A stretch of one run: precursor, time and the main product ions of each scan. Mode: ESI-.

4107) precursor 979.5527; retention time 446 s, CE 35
[mz:112.985, int:67; mz:133.927, int:52; mz:172.178, int:66; mz:200.885, int:63; mz:343.203, int:88; mz:498.904, int:73; mz:500.499, int:77; mz:614.350, int:67; mz:659.566, int:94; mz:737.645, int:77; mz:793.753, int:68; mz:799.675, int:82; mz:933.668, int:100]

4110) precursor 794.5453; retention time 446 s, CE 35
[mz:86.094, int:8; mz:87.912, int:9; mz:92.084, int:9; mz:93.073, int:9; mz:95.951, int:13; mz:106.862, int:13; mz:114.863, int:13; mz:131.989, int:13; mz:142.924, int:14; mz:146.013, int:16; mz:205.960, int:19; mz:229.765, int:19; mz:238.152, int:19; mz:255.231, int:62; mz:281.247, int:39; mz:306.834, int:19; mz:589.747, int:20; mz:744.552, int:100; mz:748.592, int:41]

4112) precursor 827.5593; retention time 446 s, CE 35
[mz:96.960, int:88; mz:122.066, int:58; mz:173.136, int:62; mz:174.163, int:68; mz:178.969, int:66; mz:196.872, int:70; mz:328.651, int:88; mz:449.303, int:80; mz:500.141, int:71; mz:743.723, int:86; mz:746.506, int:100]

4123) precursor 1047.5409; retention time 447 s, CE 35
[mz:112.985, int:60; mz:143.002, int:66; mz:295.762, int:90; mz:324.051, int:88; mz:382.409, int:92; mz:663.204, int:100; mz:724.172, int:94; mz:724.413, int:91; mz:931.486, int:91]

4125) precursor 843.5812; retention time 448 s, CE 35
[mz:100.956, int:6; mz:103.022, int:6; mz:112.962, int:6; mz:112.985, int:100; mz:114.898, int:6; mz:132.961, int:8; mz:165.146, int:9; mz:243.291, int:10; mz:529.349, int:30; mz:544.673, int:12; mz:685.280, int:10; mz:708.865, int:12; mz:715.573, int:73; mz:783.566, int:19]

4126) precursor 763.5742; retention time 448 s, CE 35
[mz:94.038, int:4; mz:96.936, int:5; mz:99.032, int:5; mz:100.998, int:5; mz:114.144, int:5; mz:157.124, int:7; mz:168.042, int:13; mz:207.971, int:7; mz:212.915, int:7; mz:227.212, int:9; mz:325.985, int:8; mz:376.278, int:9; mz:403.234, int:8; mz:430.502, int:8; mz:613.600, int:8; mz:627.516, int:11; mz:628.522, int:18; mz:629.521, int:82; mz:707.799, int:9; mz:715.573, int:100; mz:719.374, int:24; mz:719.569, int:60; mz:725.944, int:10; mz:736.250, int:8]

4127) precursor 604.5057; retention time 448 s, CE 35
[mz:203.893, int:13; mz:265.070, int:14; mz:558.272, int:18; mz:601.889, int:15; mz:604.506, int:100]

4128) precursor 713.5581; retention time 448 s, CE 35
[mz:228.247, int:72; mz:404.245, int:89; mz:542.350, int:69; mz:579.456, int:81; mz:617.939, int:74; mz:654.449, int:69; mz:664.139, int:74; mz:669.549, int:100]

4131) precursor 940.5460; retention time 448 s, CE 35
[mz:112.985, int:100; mz:114.890, int:15; mz:142.913, int:18; mz:157.181, int:17; mz:216.065, int:22; mz:287.222, int:24; mz:295.173, int:24; mz:409.223, int:26; mz:457.056, int:24; mz:541.658, int:23; mz:729.330, int:24]

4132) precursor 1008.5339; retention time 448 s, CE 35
[mz:112.985, int:100; mz:128.108, int:47; mz:130.890, int:45; mz:167.885, int:55; mz:287.813, int:74; mz:324.103, int:71; mz:772.028, int:83]

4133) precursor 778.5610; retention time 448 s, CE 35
[mz:90.946, int:7; mz:95.029, int:9; mz:113.080, int:10; mz:116.017, int:9; mz:145.135, int:12; mz:173.178, int:12; mz:255.231, int:91; mz:275.217, int:18; mz:488.906, int:17; mz:567.992, int:17; mz:647.373, int:16; mz:718.583, int:100; mz:778.563, int:24]

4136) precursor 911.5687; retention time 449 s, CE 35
[mz:112.985, int:100; mz:130.903, int:27; mz:346.337, int:38; mz:357.866, int:33; mz:490.132, int:31; mz:515.177, int:36; mz:631.584, int:42; mz:715.571, int:77]

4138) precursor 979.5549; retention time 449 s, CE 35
[mz:99.879, int:52; mz:102.007, int:49; mz:112.985, int:92; mz:115.044, int:69; mz:115.929, int:61; mz:204.857, int:73; mz:343.021, int:97; mz:352.819, int:79; mz:460.168, int:100; mz:472.867, int:89]

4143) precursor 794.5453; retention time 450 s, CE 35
[mz:108.864, int:14; mz:110.923, int:19; mz:150.928, int:21; mz:159.030, int:24; mz:195.232, int:25; mz:234.846, int:23; mz:255.232, int:72; mz:281.246, int:53; mz:295.007, int:28; mz:333.789, int:24; mz:350.147, int:26; mz:386.004, int:26; mz:454.287, int:26; mz:564.482, int:29; mz:573.083, int:24; mz:664.446, int:31; mz:744.554, int:100; mz:748.476, int:46; mz:756.914, int:30]

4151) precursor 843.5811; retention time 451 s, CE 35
[mz:103.136, int:13; mz:106.128, int:13; mz:111.869, int:14; mz:112.985, int:100; mz:121.012, int:13; mz:133.935, int:14; mz:218.898, int:20; mz:262.913, int:24; mz:272.707, int:20; mz:299.831, int:26; mz:379.947, int:23; mz:467.573, int:22; mz:502.213, int:21; mz:523.962, int:26; mz:666.552, int:23; mz:715.574, int:37]

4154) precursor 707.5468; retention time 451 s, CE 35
[mz:234.104, int:35; mz:521.495, int:39; mz:522.499, int:100; mz:523.528, int:37; mz:579.238, int:38; mz:707.555, int:59]

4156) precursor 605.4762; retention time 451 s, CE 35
[mz:95.961, int:26; mz:100.933, int:78; mz:115.920, int:62; mz:158.975, int:86; mz:173.221, int:22; mz:300.225, int:23; mz:410.389, int:22; mz:531.121, int:21; mz:559.472, int:47; mz:605.474, int:100]

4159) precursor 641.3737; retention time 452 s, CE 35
[mz:104.101, int:19; mz:104.994, int:19; mz:153.051, int:25; mz:196.112, int:19; mz:210.777, int:20; mz:307.176, int:18; mz:385.360, int:21; mz:465.273, int:83; mz:505.318, int:26; mz:507.319, int:75; mz:548.893, int:21; mz:597.370, int:100]

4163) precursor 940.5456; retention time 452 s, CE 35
[mz:109.050, int:56; mz:112.985, int:66; mz:129.900, int:70; mz:206.179, int:76; mz:273.747, int:93; mz:314.118, int:76; mz:506.405, int:99; mz:573.332, int:90; mz:575.358, int:88; mz:630.323, int:100]

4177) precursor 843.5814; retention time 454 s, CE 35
[mz:101.121, int:40; mz:112.985, int:99; mz:116.132, int:46; mz:125.893, int:65; mz:125.905, int:55; mz:153.897, int:66; mz:174.898, int:64; mz:213.783, int:62; mz:307.123, int:69; mz:342.417, int:77; mz:410.666, int:100; mz:417.927, int:73; mz:529.348, int:91; mz:589.131, int:87; mz:600.417, int:78]

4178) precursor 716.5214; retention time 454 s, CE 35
[mz:140.012, int:4; mz:196.038, int:2; mz:255.233, int:88; mz:267.234, int:2; mz:269.249, int:2; mz:281.249, int:76; mz:478.296, int:2; mz:716.526, int:100]

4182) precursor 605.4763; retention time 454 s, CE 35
[mz:100.933, int:100; mz:103.999, int:25; mz:106.993, int:25; mz:115.920, int:31; mz:120.992, int:30; mz:153.085, int:24; mz:158.975, int:69; mz:442.202, int:28]

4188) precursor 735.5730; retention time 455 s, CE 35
[mz:96.890, int:42; mz:99.996, int:42; mz:102.105, int:40; mz:110.840, int:48; mz:125.097, int:86; mz:130.922, int:66; mz:225.010, int:71; mz:264.016, int:75; mz:331.991, int:92; mz:405.825, int:77; mz:452.700, int:83; mz:521.897, int:89; mz:528.719, int:91; mz:534.961, int:76; mz:620.933, int:95; mz:735.568, int:100]

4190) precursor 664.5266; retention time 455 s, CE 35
[mz:85.038, int:2; mz:131.082, int:3; mz:132.946, int:2; mz:152.011, int:7; mz:238.233, int:2; mz:282.085, int:2; mz:312.727, int:2; mz:314.939, int:2; mz:367.294, int:6; mz:368.297, int:10; mz:384.907, int:2; mz:408.328, int:3; mz:412.236, int:3; mz:414.962, int:2; mz:488.147, int:2; mz:524.464, int:2; mz:664.525, int:100]

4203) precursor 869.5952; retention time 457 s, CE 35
[mz:98.049, int:50; mz:115.971, int:68; mz:117.885, int:72; mz:127.875, int:60; mz:146.114, int:83; mz:245.792, int:80; mz:266.299, int:90; mz:290.345, int:83; mz:341.116, int:90; mz:360.138, int:92; mz:495.326, int:100; mz:723.535, int:93]

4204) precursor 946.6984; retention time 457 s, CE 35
[mz:96.959, int:2; mz:185.923, int:1; mz:281.246, int:2; mz:332.272, int:1; mz:394.280, int:1; mz:413.042, int:1; mz:538.726, int:1; mz:612.923, int:1; mz:662.464, int:4; mz:663.449, int:4; mz:674.070, int:1; mz:690.459, int:8; mz:742.532, int:2; mz:810.528, int:1; mz:810.623, int:1; mz:946.698, int:100]

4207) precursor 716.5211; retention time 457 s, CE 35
[mz:140.012, int:4; mz:196.038, int:4; mz:253.218, int:3; mz:255.210, int:3; mz:255.233, int:90; mz:281.222, int:3; mz:281.249, int:88; mz:452.280, int:2; mz:478.297, int:2; mz:716.526, int:100]

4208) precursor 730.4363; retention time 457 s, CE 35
[mz:135.028, int:4; mz:246.095, int:5; mz:255.233, int:8; mz:306.860, int:4; mz:367.298, int:12; mz:416.768, int:5; mz:462.288, int:32; mz:463.291, int:46; mz:492.183, int:5; mz:552.339, int:17; mz:553.340, int:68; mz:570.024, int:5; mz:594.385, int:6; mz:595.388, int:42; mz:663.572, int:6; mz:685.438, int:100]

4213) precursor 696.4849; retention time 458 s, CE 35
[mz:100.933, int:100; mz:115.920, int:59; mz:118.121, int:30; mz:158.975, int:100; mz:500.856, int:29]

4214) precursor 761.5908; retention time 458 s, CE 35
[mz:86.983, int:36; mz:125.096, int:100; mz:281.247, int:100; mz:313.775, int:55; mz:323.693, int:58; mz:323.874, int:61; mz:328.679, int:61; mz:351.923, int:73; mz:372.360, int:67; mz:436.890, int:68; mz:583.293, int:80; mz:681.357, int:60; mz:761.582, int:99]

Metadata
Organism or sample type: Homo sapiens
Acquired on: Obitrap ID-X Tribrid
Time: 872 days post-mortem
Method: HILIC, negative ESI, metabolomics
Clinical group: deceased body donor
Material: tibial bone
Decomposition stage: Skeletonised
Project: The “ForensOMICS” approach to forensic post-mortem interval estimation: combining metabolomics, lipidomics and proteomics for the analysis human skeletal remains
